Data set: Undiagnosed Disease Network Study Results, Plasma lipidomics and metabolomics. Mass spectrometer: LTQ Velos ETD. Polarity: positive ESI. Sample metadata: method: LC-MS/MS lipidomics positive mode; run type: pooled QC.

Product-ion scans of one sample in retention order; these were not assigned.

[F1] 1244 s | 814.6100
184.0741 100
185.0777 33
186.0784 27
673.5194 6
187.0820 4
125.0003 4

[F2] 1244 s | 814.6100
184.0197 100
185.0351 37
186.0361 28
771.5147 22
673.4915 17
814.6137 6
187.0005 3

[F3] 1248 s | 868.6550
810.6895 100
809.6944 29
808.6701 28
502.3563 16
584.4382 8
506.4830 8
683.7623 4

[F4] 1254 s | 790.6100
184.0751 100
185.0658 41
186.0428 36
187.0543 5

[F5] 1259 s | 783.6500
184.0412 100
724.5784 20
765.7595 11
723.6304 7
185.0613 5
599.6800 5

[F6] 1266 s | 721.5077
184.0533 100
185.1024 23
597.6846 20
663.4152 11
575.6520 6
283.2724 5
703.6462 5
480.4009 4
607.1984 4
269.1309 3

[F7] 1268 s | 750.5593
184.0643 100
625.5638 68
626.5862 48
185.0333 20
364.2796 13
392.2673 12
390.2798 11
663.5585 9
732.6577 8
707.6300 7
706.5161 6
387.3483 5
651.5994 4

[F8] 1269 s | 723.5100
664.5754 100
599.5801 72
663.5258 39
625.5953 30
184.1508 27
598.6533 26
706.6656 22
705.6292 21
577.7778 9
593.4467 8
576.6646 7
607.4942 7
186.1320 7
608.6002 7
603.7081 5
704.6488 5
425.3729 5
185.1996 5
679.7325 4
595.4103 4
187.1412 4
403.4284 4
692.7863 4
635.4625 3
507.2420 3
419.2935 3
604.7693 3
453.3362 3
665.4921 3
582.8177 3
391.2479 3
443.2919 3
407.2921 3
661.7213 3

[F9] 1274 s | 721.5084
184.0740 100
185.0776 26
186.0785 15
125.0003 3

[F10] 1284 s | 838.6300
184.0667 100
778.6028 22
779.5672 13
185.0400 13
186.0262 5
777.6938 4

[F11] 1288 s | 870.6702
184.0740 100
308.0059 28
490.3661 12
515.2971 5
811.5579 4
196.1931 4
146.8248 3
108.0046 3
339.7224 3
669.3770 3

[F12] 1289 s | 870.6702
812.7367 100
811.7030 34
490.4175 20
810.7501 6
685.7479 5
184.1475 4
852.7180 4
308.1702 4
563.6876 4
491.3687 4
492.3768 3

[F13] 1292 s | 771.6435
184.0610 100
711.6257 20
753.7192 12
712.6332 6
710.6566 3

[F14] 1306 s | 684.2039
341.0190 100
359.0296 84
355.0713 64
221.0852 46
149.0454 34
429.0903 31
225.0437 31
266.2851 26
285.0106 25
281.0518 19
400.9863 18
239.0957 16
299.0627 15
266.9998 11
207.0329 9
223.0640 7
475.0048 7
147.0662 7
292.3009 6
418.9969 5
167.0562 4
415.0375 4

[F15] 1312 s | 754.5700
393.3452 100
392.3398 70
394.3219 52
736.6699 38
362.3030 24
361.3230 16
735.6588 15
363.3171 14

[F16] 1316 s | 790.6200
184.1007 100
185.0339 17
747.5443 10

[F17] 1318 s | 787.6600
184.0906 100
185.0457 24
769.8923 17
186.0690 10
768.9663 3

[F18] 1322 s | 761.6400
184.0709 100
185.0932 29
743.7410 19
186.0992 13
742.7371 4

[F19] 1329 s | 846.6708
788.7134 100
787.6703 47
661.7496 21
816.2719 9
817.0356 5

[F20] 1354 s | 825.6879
184.0065 100
766.5808 22
807.6962 16
765.6320 16
795.4692 5
796.3210 5
184.9991 4

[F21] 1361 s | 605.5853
588.5749 100
570.6471 61
299.2667 56
346.3571 48
569.6804 4

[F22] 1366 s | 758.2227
184.0740 100
281.0520 76
299.0628 64
341.0191 55
149.0454 54
359.0297 48
415.0381 44
221.0852 40
355.0713 37
225.0439 24
344.9776 17
239.0956 13
285.0104 13
429.0899 11
147.0661 11
326.9669 10
167.0558 8
207.0331 7
475.0049 6
266.9998 5
400.9861 4
223.0641 4
599.5990 3

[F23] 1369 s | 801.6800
184.0951 100
782.7509 17
185.0307 17
783.7620 8

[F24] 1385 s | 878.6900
184.0311 100
185.0455 21
819.6648 8
186.1055 6
818.7094 6
694.6226 5
695.6677 4
591.5851 4
868.9663 4

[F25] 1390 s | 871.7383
688.5976 100
812.6722 77
813.7769 67
853.9786 28
689.6794 26
687.6718 15
811.7410 11
633.5524 10
852.8192 9
747.5224 9
854.7414 7
835.8290 6
850.7550 6
632.6301 5
522.3306 5
758.8608 4
826.9901 4
730.7168 4
680.7175 4
366.2703 3
555.5872 3
502.3398 3
671.4529 3
828.8002 3
755.5312 3
785.4084 3
399.7499 3

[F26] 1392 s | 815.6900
184.0747 100
797.7717 29
185.0744 26
186.0777 9

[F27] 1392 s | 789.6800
184.0526 100
185.0321 17
770.7538 17
771.7667 7

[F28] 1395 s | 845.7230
184.0739 100
612.6111 16
521.3325 15
521.8317 12
520.8323 9
104.1069 8
185.0774 8
613.6149 7
264.2680 7
630.6254 5
492.2961 5
522.3315 4
798.0960 4
491.2961 4
637.3628 4
186.0788 3

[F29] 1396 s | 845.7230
836.4619 100
837.1926 34
630.7275 33
815.8868 32
816.7055 22
530.8143 20
631.7115 18
806.9784 17
530.0192 15
827.7866 15
522.0089 10
184.0499 10
807.6695 9
531.4420 8
754.0632 7
809.8687 5
521.1431 4
632.7513 4
607.5141 4
754.7454 4
785.7868 4
612.6726 4
613.8298 4
786.7194 4
828.8694 3

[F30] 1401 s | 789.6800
184.0761 100
185.0445 20
770.8105 14
771.7633 10
186.0733 4

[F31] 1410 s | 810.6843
184.0739 100
627.5905 72
626.5854 60
751.5833 32
750.5799 25
146.9823 16
264.2698 6
185.0768 4
262.2544 4
278.2853 3

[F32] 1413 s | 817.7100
184.0370 100
185.0056 25
799.7037 16
761.6431 14
186.0287 8
788.6589 5
774.5497 4

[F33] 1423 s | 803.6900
184.0840 100
784.7847 18
185.0422 16
785.7739 8

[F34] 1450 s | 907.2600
184.0740 100
279.1476 83
355.0714 39
221.0853 25
356.0719 25
341.0190 22
429.0905 20
359.0297 18
430.0906 17
149.0454 15
281.0519 15
185.0777 14
299.0627 12
225.0437 12
342.0186 11
360.0304 10
633.3920 9
239.0958 8
415.0381 7
104.1072 6
222.0859 6
282.0526 6
416.0384 5
283.2644 5
311.2960 5
285.0105 4
300.0632 4
400.9869 4
186.0790 4
220.0744 4
889.5875 3
401.9864 3
166.0634 3

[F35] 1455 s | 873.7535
855.8585 100
856.7784 32
855.1092 31
635.4772 30
690.4012 28
838.8136 28
815.7182 24
837.8202 20
814.7023 19
864.3818 14
743.3078 14
839.7767 13
691.0377 12
844.9002 11
813.6933 10
599.5671 10
184.0771 9
632.7671 8
749.6751 8
755.2406 8
511.8433 7
557.4607 7
711.7314 6
499.2668 6
483.3750 6
634.3067 6
589.4658 6
590.4335 6
731.7063 6
493.3318 6
853.3758 5
705.5639 5
841.6761 5
311.1886 5
700.5678 5
283.2296 5

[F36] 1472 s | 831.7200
184.0605 100
813.7752 31
185.0325 25
186.0222 8
812.9830 6

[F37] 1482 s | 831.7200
184.0602 100
813.8247 18
185.0831 18
186.0634 5
812.9943 3

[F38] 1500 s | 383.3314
365.2943 100
327.1600 37
323.2872 22
253.1413 18
295.2333 14
157.1415 12
247.2370 11
239.2747 11
311.2888 10
325.1997 10
347.2363 9
366.2643 9
123.0576 8
163.1792 8
309.1432 7
271.1816 7
281.0744 7
137.1675 7
337.2361 7
257.1488 6
237.1565 6
209.0496 6
109.1088 6
341.1722 6
177.2111 5
213.1501 5
195.1660 5
355.3728 5
183.1845 5
251.0773 5
211.2619 5
193.1884 5
165.1146 5
301.1132 5
107.1178 5
223.1538 5

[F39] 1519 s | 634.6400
265.2727 100
264.2695 76
266.2757 27
283.2835 24
282.2801 18
616.6391 14
253.2730 13
252.2697 11
368.3901 8
284.2859 7
634.6460 5
254.2763 4
369.3931 4

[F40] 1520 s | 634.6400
616.6289 100
615.6811 86
265.2830 52
264.3173 51
266.2465 17
634.6373 13
604.6727 13
603.6469 12
283.3290 7
282.2941 7
369.4232 5
368.4131 4
